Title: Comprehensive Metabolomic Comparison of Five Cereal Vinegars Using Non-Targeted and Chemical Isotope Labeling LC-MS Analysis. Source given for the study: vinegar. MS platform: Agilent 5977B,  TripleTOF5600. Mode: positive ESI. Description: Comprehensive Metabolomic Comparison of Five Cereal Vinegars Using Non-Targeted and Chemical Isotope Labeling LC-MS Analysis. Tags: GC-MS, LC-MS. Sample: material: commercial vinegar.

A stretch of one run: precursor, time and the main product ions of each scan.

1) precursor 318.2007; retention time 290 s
60.0479:10 69.0723:5 70.0328:2 72.0818:3 86.0980:39 87.0563:5 103.0537:3 105.0687:3 107.0515:3 110.0941:2 128.1059:19 134.0588:2 152.0686:3 173.1288:100 201.1222:8 270.1124:8 282.1064:2 300.1320:5

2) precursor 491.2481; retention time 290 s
86.0969:3 102.0568:3 120.0653:8 128.1063:13 143.0713:3 144.0800:100 156.0881:2 156.1002:5 171.0876:4 171.0974:2 173.1063:2 181.1252:5 200.0720:2 213.1268:3 217.0974:87 257.1485:10 275.1634:9 473.1992:5

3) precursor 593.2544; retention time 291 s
143.1135:14 144.0804:100 173.1143:19 173.1319:11 181.1395:35 217.0948:89 218.0950:17 220.1087:9 245.0920:18 250.9783:9 260.1129:28 266.9903:43 313.1382:10 355.0675:35 359.1805:5 377.0829:6 377.1292:76 461.1687:19

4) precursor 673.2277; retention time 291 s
144.0791:30 171.1073:13 215.1290:15 217.0933:100 273.0673:12 294.1338:17 295.1197:17 421.1766:41 451.1048:16 456.1748:16 457.1376:76 457.1664:11 457.1891:21 457.2076:58 499.2876:17 543.1003:23 655.2363:51 673.2287:24

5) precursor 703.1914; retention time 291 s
144.0788:32 181.1281:6 187.0733:9 217.0973:17 325.1193:16 344.0270:7 344.0418:5 375.1260:6 411.1764:19 443.1372:6 469.2380:6 486.1948:11 486.2321:11 487.1052:100 487.1848:4 487.2357:31 641.2675:10 703.1988:35

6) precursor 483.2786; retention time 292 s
86.0977:12 136.1118:78 144.0790:39 145.0811:6 153.1420:26 164.1008:17 169.0771:9 181.1354:100 182.1332:7 207.0004:6 213.1245:26 217.0831:16 217.0981:10 243.1557:17 253.0887:11 295.1571:9 295.1741:9 299.0296:9

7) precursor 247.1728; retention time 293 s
56.9666:7 60.0474:21 60.0542:5 77.0412:3 86.0985:100 115.0582:13 134.0784:81 145.0760:11 148.0745:4 151.0968:4 156.0733:15 161.0696:12 173.1235:8 174.0783:4 185.1069:4 229.1441:32

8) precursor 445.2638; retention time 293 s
72.0825:16 86.0984:13 131.0012:23 143.0730:11 144.0797:100 147.0671:6 171.1469:17 173.1092:9 185.1596:10 199.1459:12 213.1563:9 217.0957:65 233.1093:5 247.1297:25 261.0599:13 312.2309:8 341.0225:16 427.1928:8

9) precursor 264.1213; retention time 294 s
70.0665:13 77.0419:6 78.0458:7 104.0578:11 116.0678:14 117.0742:7 118.0697:6 120.0812:24 121.0814:28 130.0591:8 146.0594:8 147.0683:14 158.0557:7 162.0553:19 175.0609:100 176.0660:21 218.1152:95 264.1228:84

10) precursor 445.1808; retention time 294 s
72.0821:27 86.0958:21 131.0039:44 143.0777:10 144.0792:100 171.1473:26 185.1659:15 199.1492:10 213.1572:23 217.0951:92 247.1252:45 261.0618:36 264.1313:9 312.2245:10 324.9904:19 341.0256:10 427.1154:9 445.1833:16

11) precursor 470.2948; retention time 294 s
70.0675:4 84.0468:5 86.0958:10 144.0787:29 164.0781:6 170.0887:6 174.0568:8 197.1402:10 202.0840:2 208.1138:4 213.1182:6 217.0992:13 265.1208:5 286.0930:24 310.0886:10 452.1563:28 452.1960:3 470.2947:100

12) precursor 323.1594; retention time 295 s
84.0816:3 91.0532:10 105.0714:23 117.0561:13 120.0879:3 130.0655:21 132.0794:75 166.0475:5 171.0814:5 178.0846:100 185.0112:11 235.1453:4 259.0608:6 259.1142:5 277.1037:5 277.1282:11 305.1261:5 323.1633:9
